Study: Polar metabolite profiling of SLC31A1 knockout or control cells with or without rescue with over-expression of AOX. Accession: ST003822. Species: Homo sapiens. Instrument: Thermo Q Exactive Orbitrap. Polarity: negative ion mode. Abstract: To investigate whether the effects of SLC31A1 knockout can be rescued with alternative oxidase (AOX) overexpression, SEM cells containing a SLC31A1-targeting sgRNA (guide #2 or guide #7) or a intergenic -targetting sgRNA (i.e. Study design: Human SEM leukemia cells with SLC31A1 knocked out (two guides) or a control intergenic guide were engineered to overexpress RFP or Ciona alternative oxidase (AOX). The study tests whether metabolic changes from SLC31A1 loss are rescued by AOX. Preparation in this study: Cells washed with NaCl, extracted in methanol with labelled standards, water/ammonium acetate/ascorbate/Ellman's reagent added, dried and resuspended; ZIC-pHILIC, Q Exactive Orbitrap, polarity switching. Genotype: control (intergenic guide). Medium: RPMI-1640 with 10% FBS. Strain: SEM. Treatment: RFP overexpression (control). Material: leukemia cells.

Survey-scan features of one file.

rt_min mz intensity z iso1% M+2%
3.20 88.004 2.0e5 - - -
3.22 94.996 6.9e5 - - -
3.22 141.955 3.9e5 - - -
3.22 82.996 3.0e5 - - -
3.22 844.898 3.0e5 - - -
3.22 167.959 3.0e5 - - -
3.22 85.030 2.7e5 - - -
3.22 83.991 2.1e5 - - -
3.22 178.930 2.0e5 - - -
3.22 80.980 1.8e5 - - -
3.24 322.981 3.5e5 - - -
3.24 394.752 2.8e5 - - -
3.24 299.041 1.3e5 - - -
3.25 184.970 5.0e5 - - -
3.25 165.997 3.2e5 - - -
3.25 153.986 2.7e5 - - -
3.25 185.029 2.2e5 - - -
3.27 170.958 1.5e6 - - -
3.27 136.994 1.2e6 - - -
3.27 230.947 9.1e5 - - -
3.27 136.004 7.2e5 - - -
3.27 153.989 6.5e5 - - -
3.27 383.951 5.8e5 - - -
3.27 155.963 5.7e5 - - -
3.27 138.002 4.2e5 - - -
3.27 151.993 3.6e5 - - -
3.27 200.956 3.4e5 - - -
3.27 109.987 3.2e5 - - -
3.27 112.987 3.0e5 - - -
3.27 127.968 2.9e5 - - -
3.27 152.939 2.9e5 - - -
3.27 620.957 2.2e5 - - -
3.29 294.961 1.6e6 - - -
3.30 139.964 5.4e5 - - -
3.30 87.009 4.4e5 - - -
3.30 140.971 4.2e5 - - -
3.32 73.029 1.1e6 - - -
3.32 87.885 1.1e6 - - -
3.32 190.970 6.8e5 - - -
3.32 168.966 6.2e5 - - -
3.32 155.976 6.0e5 - - -
3.32 149.994 4.9e5 - - -
3.32 231.955 4.7e5 - - -
3.32 293.953 2.8e5 - - -
3.34 257.866 5.9e5 - - -
3.35 120.009 8.1e5 - - -
3.35 127.976 4.2e5 - - -
3.37 220.019 1.3e6 - - -
3.37 114.968 8.1e5 - - -
3.37 215.988 7.1e5 - - -
3.37 302.967 5.7e5 - - -
3.39 520.964 5.6e5 - - -
3.40 128.964 1.6e6 - - -
3.40 185.961 1.4e6 - - -
3.40 261.974 9.5e5 - - -
3.41 307.015 7.0e5 - - -
3.42 258.096 1.2e6 - - -
3.42 126.990 7.1e5 - - -
3.42 108.004 6.5e5 - - -
3.44 123.009 1.4e6 - - -
3.44 261.958 1.1e6 - - -
3.44 127.972 1.0e6 - - -
3.44 168.046 8.9e5 - - -
3.44 138.002 5.5e5 - - -
3.47 175.982 1.1e6 - - -
3.47 112.987 1.0e6 - - -
3.47 197.006 8.4e5 - - -
3.49 257.938 1.2e6 - - -
3.49 154.994 1.2e6 - - -
3.49 154.048 7.3e5 - - -
3.51 306.957 1.1e6 - - -
3.52 138.992 1.7e6 - - -
3.52 197.481 1.5e6 - - -
3.52 424.000 1.3e6 - - -
3.52 141.985 7.4e5 - - -
3.52 307.128 7.2e5 - - -
3.57 153.988 1.5e6 - - -
3.57 138.980 1.5e6 - - -
3.57 175.976 8.7e5 - - -
3.57 139.030 8.6e5 - - -
3.59 286.971 1.0e6 - - -
3.62 188.984 1.1e6 - - -
3.62 78.906 8.7e5 - - -
3.64 185.961 1.2e6 - - -
3.64 275.013 7.4e5 - - -
3.66 261.228 6.7e5 - - -
3.67 138.980 1.7e6 - - -
3.67 229.016 1.4e6 - - -
3.67 261.958 1.1e6 - - -
3.67 302.016 8.0e5 - - -
3.67 310.978 7.0e5 - - -
3.69 260.013 8.0e5 - - -
3.71 243.989 9.0e5 - - -
3.72 241.974 1.5e6 - - -
3.72 175.982 1.5e6 - - -
3.72 235.978 1.4e6 - - -
3.72 76.748 8.0e5 - - -
3.74 294.961 9.5e5 - - -
3.77 228.008 1.7e6 - - -
3.77 200.984 1.6e6 - - -
3.77 273.984 1.3e6 - - -
3.79 302.015 7.8e5 - - -
3.79 87.996 1.7e6 - - -
3.79 307.127 9.0e5 - - -
3.82 194.011 1.4e6 - - -
3.82 155.989 1.1e6 - - -
3.82 88.107 7.5e5 - - -
3.84 275.013 1.2e6 - - -
3.87 206.990 1.4e6 - - -
3.87 246.986 1.2e6 - - -
3.89 307.133 7.7e5 - - -
3.89 140.990 1.3e6 - - -
3.89 156.996 1.3e6 - - -
3.91 260.013 9.4e5 - - -
3.92 155.967 1.7e6 - - -
3.92 618.959 1.5e6 - - -
3.92 189.979 1.5e6 - - -
3.92 138.942 1.3e6 - - -
3.93 258.034 1.0e6 - - -
3.94 263.973 8.6e5 - - -
3.99 76.748 9.8e5 - - -
3.99 244.008 7.9e5 - - -
4.01 258.041 1.1e6 - - -
4.01 228.998 1.1e6 - - -
4.01 78.906 1.0e6 - - -
4.04 173.007 1.6e6 - - -
4.06 94.981 1.2e6 - - -
4.09 399.967 7.7e5 - - -
4.11 178.988 1.5e6 - - -
4.11 310.978 1.3e6 - - -
4.11 263.973 1.2e6 - - -
4.11 175.025 1.2e6 - - -
4.13 395.048 1.7e6 - - -
4.16 197.006 1.6e6 - - -
4.16 795.943 1.3e6 - - -
4.19 307.129 1.2e6 - - -
4.21 179.996 1.5e6 - - -
4.26 260.013 1.1e6 - - -
4.26 78.906 1.5e6 - - -
4.26 159.985 9.7e5 - - -
4.29 261.990 1.4e6 - - -
4.29 101.024 1.2e6 - - -
4.31 151.994 1.6e6 - - -
4.31 278.998 1.5e6 - - -
4.31 175.025 1.4e6 - - -
4.33 273.962 8.7e5 - - -
4.36 139.030 1.3e6 - - -
4.43 261.228 9.4e5 - - -
4.43 228.997 1.3e6 - - -
4.46 88.106 1.4e6 - - -
4.46 138.942 1.2e6 - - -
4.48 246.986 1.3e6 - - -
4.51 178.987 1.6e6 - - -
4.53 213.988 1.5e6 - - -
4.53 306.843 1.3e6 - - -
4.56 201.997 1.6e6 - - -
4.56 310.978 1.5e6 - - -
4.58 228.997 1.1e6 - - -
4.65 286.971 9.3e5 - - -
4.66 241.975 1.2e6 - - -
4.68 302.015 1.0e6 - - -
4.68 150.002 1.3e6 - - -
4.70 243.989 1.4e6 - - -
4.71 235.978 1.6e6 - - -
4.73 306.843 1.3e6 - - -
4.76 78.906 1.3e6 - - -
4.78 292.965 1.4e6 - - -
4.81 259.095 1.2e6 - - -
4.83 246.986 1.2e6 - - -
4.87 263.973 7.9e5 - - -
4.88 228.997 1.1e6 - - -
4.90 126.968 1.6e6 - - -
4.90 244.008 1.3e6 - - -
4.95 140.051 1.3e6 - - -
4.98 241.974 1.7e6 - - -
4.98 76.748 1.1e6 - - -
5.00 228.998 1.3e6 - - -
5.03 306.843 1.6e6 - - -
5.03 173.007 1.6e6 - - -
5.03 78.906 1.3e6 - - -
5.05 197.006 1.4e6 - - -
5.10 243.988 1.5e6 - - -
5.10 259.949 7.9e5 - - -
5.15 176.984 1.7e6 - - -
5.15 292.965 1.0e6 - - -
5.18 310.977 1.6e6 - - -
5.20 138.968 1.6e6 - - -
5.20 241.974 1.6e6 - - -
5.20 139.030 1.0e6 - - -
5.22 270.042 1.3e6 - - -
5.22 194.011 1.5e6 - - -
5.25 206.990 1.3e6 - - -
5.25 202.014 1.2e6 - - -
5.25 302.015 1.2e6 - - -
5.27 154.048 9.8e5 - - -
5.27 277.009 9.5e5 - - -
5.27 335.016 6.7e5 - - -
5.30 230.008 1.7e6 - - -
5.30 175.982 1.2e6 - - -
5.30 228.951 1.1e6 - - -
